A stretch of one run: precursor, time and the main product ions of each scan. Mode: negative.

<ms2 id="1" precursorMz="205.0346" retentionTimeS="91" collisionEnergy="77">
<mz>205.0368 195.8401 160.9745 146.9663 120.0570 119.9760 119.9471 116.9682 101.9810 97.9539 94.9251 79.9575 66.9483 61.9884 45.9935</mz>
<intensity>2 1 14 3 12 6 7 3 5 1 2 3 1 100 2</intensity>
</ms2>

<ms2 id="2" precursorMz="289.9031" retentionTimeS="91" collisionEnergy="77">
<mz>264.9817 188.9518 146.9662 144.9618 135.9210 119.9474 96.9601 80.9649 79.9575 61.9884 59.0141</mz>
<intensity>1 5 9 14 9 4 2 1 2 100 2</intensity>
</ms2>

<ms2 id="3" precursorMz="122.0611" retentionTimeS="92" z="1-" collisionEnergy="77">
<mz>122.0612 94.9809 79.9574 64.9703 61.9884 59.0139 44.9982</mz>
<intensity>7 43 100 3 16 2 1</intensity>
</ms2>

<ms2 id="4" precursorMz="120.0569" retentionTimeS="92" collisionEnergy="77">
<mz>120.0570 91.0586 79.9574 61.9884</mz>
<intensity>100 12 2 3</intensity>
</ms2>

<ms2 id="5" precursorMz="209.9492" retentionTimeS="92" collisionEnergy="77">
<mz>209.9492 124.9718 81.9533 79.9574 61.9884</mz>
<intensity>26 4 2 1 100</intensity>
</ms2>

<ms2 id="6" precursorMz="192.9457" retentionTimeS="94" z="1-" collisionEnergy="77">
<mz>192.9464 163.0804 163.0276 148.9560 146.9591 117.9120 45.0105</mz>
<intensity>5 2 3 100 2 2 2</intensity>
</ms2>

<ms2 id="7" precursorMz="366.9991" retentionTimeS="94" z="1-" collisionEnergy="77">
<mz>235.1989 190.9493 188.9517 154.1490 147.1082 146.9594 144.9619 98.9878 80.9654 79.9576 61.9884</mz>
<intensity>7 13 54 6 6 24 100 7 10 8 42</intensity>
</ms2>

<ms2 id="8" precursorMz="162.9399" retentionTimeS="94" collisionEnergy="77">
<mz>135.9453 119.0504 118.9927 116.9211 100.9262 91.0554 80.9653 79.9574 68.0256 61.9884 45.9936</mz>
<intensity>2 1 16 2 1 1 2 8 2 100 4</intensity>
</ms2>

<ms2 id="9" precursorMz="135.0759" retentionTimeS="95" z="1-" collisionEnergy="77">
<mz>135.0760 122.1004 116.1572 109.9421 108.0456 107.0504 106.0777 99.9260 89.0431 87.0088 85.8834 80.9652 77.0356 66.0098 65.0145 61.9884</mz>
<intensity>100 1 1 46 1 3 4 3 2 1 1 2 1 2 1 10</intensity>
</ms2>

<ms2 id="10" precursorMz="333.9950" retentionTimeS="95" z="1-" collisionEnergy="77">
<mz>300.0517 296.2698 292.8607 230.9418 190.9487 188.9515 180.0126 178.0155 146.9589 144.9620 122.9760 121.9443 120.0569 119.9763 119.9470 98.9935 94.9252 91.9462 91.0588 89.9492 79.9573 74.9620 73.0302 66.9057 61.9884</mz>
<intensity>2 2 1 4 33 2 25 23 44 4 7 5 100 2 15 2 7 2 3 2 4 2 2 2 33</intensity>
</ms2>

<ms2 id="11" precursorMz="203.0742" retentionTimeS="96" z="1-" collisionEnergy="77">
<mz>146.6422 142.0316 116.6057 100.4901 76.1585 69.9474 69.5395 61.5876 59.9703 57.7368 56.7517 56.7163 53.6201 52.6880 50.6069</mz>
<intensity>95 80 91 89 86 83 83 98 90 93 100 90 92 86 85</intensity>
</ms2>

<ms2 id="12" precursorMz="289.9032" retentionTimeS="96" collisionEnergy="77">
<mz>188.9521 177.1499 146.9661 144.9619 135.9211 119.9763 119.9474 116.0025 96.8868 61.9884 59.0140</mz>
<intensity>6 1 9 17 9 1 3 1 1 100 1</intensity>
</ms2>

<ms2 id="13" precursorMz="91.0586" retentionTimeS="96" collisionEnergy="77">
<mz>91.0586 66.9220 58.9626</mz>
<intensity>100 2 2</intensity>
</ms2>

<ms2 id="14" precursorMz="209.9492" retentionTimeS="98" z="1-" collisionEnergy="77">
<mz>209.9492 124.9716 81.9533 61.9884</mz>
<intensity>26 3 1 100</intensity>
</ms2>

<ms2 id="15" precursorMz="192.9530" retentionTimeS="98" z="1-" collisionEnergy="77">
<mz>163.0276 148.9560 118.8825</mz>
<intensity>3 100 2</intensity>
</ms2>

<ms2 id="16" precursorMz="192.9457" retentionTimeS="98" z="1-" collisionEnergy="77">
<mz>192.9462 163.0281 148.9560 146.9591</mz>
<intensity>5 4 100 4</intensity>
</ms2>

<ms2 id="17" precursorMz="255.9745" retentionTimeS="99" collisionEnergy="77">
<mz>170.9970 96.9602 79.9574 61.9884 59.0139 57.9757</mz>
<intensity>100 34 13 4 1 2</intensity>
</ms2>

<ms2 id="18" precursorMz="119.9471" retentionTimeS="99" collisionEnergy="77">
<mz>91.0586 89.0429 79.9575 75.0636 61.9884</mz>
<intensity>100 7 11 6 22</intensity>
</ms2>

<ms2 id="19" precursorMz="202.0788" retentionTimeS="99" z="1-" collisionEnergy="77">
<mz>137.9407 121.0298 120.0570 117.9290 92.9282 71.0013 70.9773 64.9153 61.9883 59.9753 59.0139</mz>
<intensity>54 53 37 100 51 26 28 28 49 33 87</intensity>
</ms2>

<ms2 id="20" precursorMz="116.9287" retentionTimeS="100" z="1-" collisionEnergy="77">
<mz>116.9287 100.9261 99.9259 90.0101 87.0087 73.0296 71.0139 44.9982</mz>
<intensity>100 1 32 1 1 1 2 1</intensity>
</ms2>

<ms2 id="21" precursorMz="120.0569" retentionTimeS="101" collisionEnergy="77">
<mz>120.0570 91.0586 79.9574 61.9883</mz>
<intensity>100 12 2 6</intensity>
</ms2>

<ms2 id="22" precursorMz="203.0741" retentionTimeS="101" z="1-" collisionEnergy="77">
<mz>105.1115 82.5298 79.1662 68.6134 59.3187 58.0447 55.7571 55.2890 46.5314</mz>
<intensity>93 88 97 84 97 90 82 92 100</intensity>
</ms2>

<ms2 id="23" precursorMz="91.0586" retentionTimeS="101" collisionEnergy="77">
<mz>91.0586 80.6723 69.5987 68.5036 66.8802 65.4712 50.8274 40.8633</mz>
<intensity>100 4 4 4 4 4 4 4</intensity>
</ms2>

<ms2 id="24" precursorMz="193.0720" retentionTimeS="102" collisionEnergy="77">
<mz>163.0277 149.9594 148.9560 74.9066 59.0140 45.9088</mz>
<intensity>5 2 100 2 4 2</intensity>
</ms2>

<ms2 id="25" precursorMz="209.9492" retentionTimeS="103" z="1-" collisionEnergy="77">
<mz>209.9490 124.9716 61.9884</mz>
<intensity>25 3 100</intensity>
</ms2>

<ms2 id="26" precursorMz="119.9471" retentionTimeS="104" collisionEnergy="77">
<mz>119.9471 91.0586 90.0039 79.9574 61.9884</mz>
<intensity>9 40 4 28 100</intensity>
</ms2>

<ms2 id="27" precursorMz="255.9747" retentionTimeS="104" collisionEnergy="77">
<mz>170.9969 96.9601 79.9574 69.9725 61.9883 61.8946 57.9756</mz>
<intensity>100 30 13 1 7 1 6</intensity>
</ms2>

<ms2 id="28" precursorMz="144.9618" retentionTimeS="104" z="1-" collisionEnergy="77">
<mz>127.0039 99.0815 95.9950 83.0140 61.9884 59.0139</mz>
<intensity>64 70 40 100 96 58</intensity>
</ms2>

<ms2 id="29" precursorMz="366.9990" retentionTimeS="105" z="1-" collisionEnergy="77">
<mz>325.3248 289.8050 284.0392 229.2322 218.1772 195.8427 188.9518 146.9593 144.9619 101.9043 96.9605 95.9967 61.9884 59.0140 50.9239</mz>
<intensity>7 8 8 7 6 6 43 10 100 8 10 7 44 22 6</intensity>
</ms2>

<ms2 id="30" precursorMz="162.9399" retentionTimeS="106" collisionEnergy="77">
<mz>136.0075 120.0316 119.0504 118.9927 116.9213 80.9652 79.9574 68.0255 61.9884 59.0139 45.9935</mz>
<intensity>25 1 3 20 3 6 6 2 100 1 4</intensity>
</ms2>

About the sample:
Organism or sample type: Mus musculus
Acquired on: Thermo orbitrap exploris 240
Genotype: MBC knockout
Time: 6 h
Material: differentiated brown adipocytes
Treatment: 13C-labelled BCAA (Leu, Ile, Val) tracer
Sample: Cell
Study: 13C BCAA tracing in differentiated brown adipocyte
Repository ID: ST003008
